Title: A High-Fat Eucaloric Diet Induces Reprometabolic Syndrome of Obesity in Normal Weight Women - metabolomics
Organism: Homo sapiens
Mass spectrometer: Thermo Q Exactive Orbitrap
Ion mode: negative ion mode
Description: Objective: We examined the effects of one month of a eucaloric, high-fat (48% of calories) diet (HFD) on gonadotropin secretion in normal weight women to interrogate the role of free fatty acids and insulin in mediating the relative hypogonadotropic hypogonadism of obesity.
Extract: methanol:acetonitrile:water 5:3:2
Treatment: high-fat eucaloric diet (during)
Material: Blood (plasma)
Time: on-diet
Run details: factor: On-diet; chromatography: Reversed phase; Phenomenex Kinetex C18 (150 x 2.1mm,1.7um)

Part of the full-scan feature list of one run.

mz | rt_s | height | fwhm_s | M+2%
134.896 | 241 | 6.7e4 | 4 | -
123.901 | 241 | 4.2e4 | 13 | -
206.961 | 241 | 4.1e4 | 9 | -
215.859 | 241 | 2.8e4 | 5 | -
334.798 | 241 | 9.7e4 | 13 | -
314.785 | 241 | 3.0e4 | 2 | -
338.795 | 242 | 1.1e5 | 26 | -
339.797 | 242 | 7.8e4 | 25 | -
158.949 | 242 | 2.7e4 | 3 | -
340.796 | 242 | 1.5e5 | 25 | 38
114.935 | 242 | 6.5e4 | 11 | -
148.949 | 242 | 6.4e4 | 14 | -
241.933 | 242 | 5.9e4 | 19 | -
156.998 | 242 | 4.8e4 | 20 | -
201.859 | 242 | 3.9e4 | 16 | -
174.997 | 242 | 3.8e4 | 15 | -
210.900 | 242 | 2.9e4 | 9 | -
185.046 | 242 | 2.5e4 | 4 | -
203.004 | 243 | 3.8e4 | 8 | -
112.003 | 243 | 2.9e4 | 9 | -
201.025 | 243 | 3.1e5 | 12 | 16
240.933 | 243 | 3.1e5 | 19 | -
230.909 | 243 | 2.1e5 | 13 | -
116.924 | 243 | 1.6e5 | 12 | -
244.924 | 243 | 1.3e5 | 12 | -
189.007 | 243 | 1.2e5 | 13 | -
164.934 | 243 | 8.1e4 | 10 | -
147.920 | 243 | 5.8e4 | 18 | -
232.906 | 243 | 3.3e4 | 10 | -
217.020 | 243 | 3.1e4 | 2 | -
116.940 | 243 | 2.7e4 | 2 | -
127.039 | 243 | 2.7e4 | 5 | -
128.958 | 243 | 2.6e4 | 2 | -
260.818 | 243 | 2.2e4 | 4 | -
198.932 | 243 | 2.1e4 | 4 | -
236.992 | 243 | 1.1e5 | 15 | -
78.958 | 243 | 8.9e4 | 19 | -
129.003 | 243 | 7.5e4 | 13 | -
182.961 | 244 | 4.2e4 | 21 | -
106.036 | 244 | 3.5e4 | 8 | -
215.093 | 244 | 2.8e4 | 9 | -
114.987 | 244 | 1.7e5 | 13 | -
254.949 | 244 | 8.3e4 | 15 | -
184.903 | 244 | 8.2e4 | 12 | -
218.982 | 244 | 6.7e4 | 8 | -
231.909 | 244 | 5.3e4 | 12 | -
164.944 | 244 | 3.3e4 | 12 | -
242.911 | 244 | 2.9e4 | 20 | -
116.985 | 244 | 2.6e4 | 5 | -
85.039 | 244 | 2.5e4 | 5 | -
223.977 | 244 | 9.3e4 | 16 | -
226.918 | 244 | 4.2e4 | 7 | -
245.925 | 244 | 3.4e4 | 10 | -
258.943 | 244 | 3.0e4 | 19 | -
246.886 | 245 | 2.8e5 | 9 | -
173.994 | 245 | 2.5e5 | 13 | -
178.948 | 245 | 9.9e4 | 11 | -
336.796 | 245 | 6.4e4 | 24 | -
258.906 | 245 | 5.0e4 | 12 | -
247.886 | 245 | 3.9e4 | 10 | -
206.980 | 245 | 3.1e4 | 5 | -
194.927 | 245 | 2.9e4 | 3 | -
260.902 | 245 | 1.4e5 | 10 | -
164.926 | 245 | 9.2e4 | 11 | -
242.930 | 245 | 7.2e4 | 14 | -
180.912 | 245 | 5.8e4 | 9 | -
300.900 | 245 | 3.2e4 | 21 | -
232.998 | 245 | 3.0e4 | 6 | -
178.942 | 246 | 5.5e4 | 7 | -
125.928 | 246 | 2.6e4 | 20 | -
150.946 | 246 | 2.4e4 | 6 | -
201.904 | 246 | 2.4e4 | 14 | -
318.930 | 246 | 1.5e5 | 7 | -
304.914 | 246 | 1.1e5 | 5 | -
226.927 | 246 | 5.3e4 | 8 | -
274.918 | 246 | 3.2e4 | 6 | -
338.955 | 246 | 2.6e4 | 3 | -
256.910 | 246 | 1.1e5 | 17 | -
352.935 | 246 | 9.8e4 | 9 | -
332.946 | 246 | 8.7e4 | 7 | -
290.935 | 246 | 7.7e4 | 7 | -
336.958 | 246 | 7.0e4 | 12 | -
240.943 | 246 | 3.5e4 | 5 | -
346.961 | 246 | 2.8e4 | 6 | -
172.940 | 246 | 2.2e4 | 10 | -
200.880 | 247 | 1.7e5 | 10 | -
338.919 | 247 | 1.0e5 | 9 | -
204.904 | 247 | 4.0e4 | 20 | -
188.009 | 247 | 9.7e4 | 13 | -
316.968 | 247 | 7.6e4 | 9 | -
176.960 | 247 | 7.2e4 | 8 | -
172.885 | 247 | 6.3e4 | 14 | -
262.939 | 247 | 5.0e4 | 9 | -
134.896 | 247 | 4.1e4 | 8 | -
248.924 | 247 | 3.9e4 | 8 | -
117.931 | 247 | 3.9e4 | 19 | -
276.954 | 247 | 3.8e4 | 8 | -
262.819 | 247 | 3.7e4 | 22 | -
166.924 | 247 | 3.6e4 | 6 | -
150.889 | 247 | 3.6e4 | 29 | -
